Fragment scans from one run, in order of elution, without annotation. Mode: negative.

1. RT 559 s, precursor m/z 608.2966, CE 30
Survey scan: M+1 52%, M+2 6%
[
1) 329.248 100
2) 97.033 24
3) 526.295 20
4) 97.026 17
5) 441.108 10
6) 405.292 10
7) 586.403 10
8) 225.845 9
9) 190.840 8
]

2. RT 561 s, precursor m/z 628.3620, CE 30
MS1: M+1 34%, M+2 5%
[
1) 329.249 100
2) 554.324 27
3) 59.014 19
4) 224.069 12
5) 65.048 9
6) 496.209 8
7) 285.261 7
8) 52.958 6
]

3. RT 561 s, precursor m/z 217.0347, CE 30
[
1) 59.014 100
2) 217.035 92
3) 174.993 39
4) 86.010 4
5) 97.033 3
6) 199.025 2
7) 97.027 2
8) 121.030 2
9) 155.866 2
10) 90.971 2
11) 159.798 2
12) 214.800 2
]

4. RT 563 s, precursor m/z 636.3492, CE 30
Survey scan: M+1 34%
[
1) 141.017 100
2) 59.014 92
3) 255.233 7
4) 97.028 5
5) 480.308 3
6) 260.317 2
7) 420.130 2
8) 80.937 2
9) 530.789 2
10) 86.092 2
11) 187.955 1
12) 246.095 1
]

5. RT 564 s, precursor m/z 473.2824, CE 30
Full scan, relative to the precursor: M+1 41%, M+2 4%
[
1) 473.283 100
2) 52.589 5
3) 205.160 2
4) 97.028 1
]

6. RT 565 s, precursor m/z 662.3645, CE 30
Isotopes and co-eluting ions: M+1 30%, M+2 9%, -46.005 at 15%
[
1) 141.017 100
2) 59.014 88
3) 281.250 7
4) 97.032 4
5) 170.845 3
6) 253.946 3
7) 192.985 3
8) 520.199 3
]

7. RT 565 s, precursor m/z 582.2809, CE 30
[
1) 282.252 100
2) 283.255 97
3) 281.249 91
4) 303.232 33
5) 508.330 25
6) 59.014 18
7) 500.278 13
8) 97.027 12
9) 97.034 10
10) 281.219 7
11) 507.329 7
12) 203.819 6
13) 78.959 4
14) 259.241 4
15) 196.038 4
16) 203.836 4
17) 122.871 3
18) 264.231 3
19) 180.924 3
]

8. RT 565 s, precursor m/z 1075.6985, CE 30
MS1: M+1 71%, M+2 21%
[
1) 281.249 100
2) 255.233 62
3) 480.309 60
4) 506.325 57
5) 224.070 6
6) 97.030 3
7) 580.369 3
8) 507.146 2
9) 242.241 2
10) 401.483 2
11) 776.607 2
12) 242.081 2
13) 449.953 2
14) 78.959 2
15) 168.042 2
]

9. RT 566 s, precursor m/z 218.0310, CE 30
[
1) 218.031 100
2) 97.029 4
3) 59.014 3
4) 158.012 2
5) 200.021 2
6) 87.007 2
7) 86.010 2
8) 76.111 1
]

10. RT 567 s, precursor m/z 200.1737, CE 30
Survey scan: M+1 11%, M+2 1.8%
[
1) 200.174 100
2) 59.014 1
]

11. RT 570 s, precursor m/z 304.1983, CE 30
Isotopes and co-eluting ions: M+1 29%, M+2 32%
[
1) 104.021 100
2) 199.170 47
3) 72.063 11
4) 72.059 5
5) 97.032 5
6) 173.028 4
7) 191.863 4
8) 211.035 3
9) 64.998 3
10) 97.027 3
11) 284.706 3
12) 108.875 3
]

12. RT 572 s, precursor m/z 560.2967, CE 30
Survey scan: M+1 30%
[
1) 281.249 100
2) 478.294 16
3) 214.049 3
4) 196.037 2
5) 97.028 2
6) 78.959 2
7) 281.294 2
8) 97.034 1
9) 525.839 1
10) 281.223 1
11) 514.729 1
12) 121.083 1
]

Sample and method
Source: Mus musculus
Mass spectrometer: Thermo Q Exactive Plus Orbitrap
Sample: time: 48 hours after transfection; strain: N2A Piezo1 knockout cell line; method: negative ionization, reversed phase lipidomics; material: Neuro2A cells; chromatography: Reversed phase; Agilent InfinityLab Poroshell 120 EC-C18 (100 x 3mm,2.7um)
Project: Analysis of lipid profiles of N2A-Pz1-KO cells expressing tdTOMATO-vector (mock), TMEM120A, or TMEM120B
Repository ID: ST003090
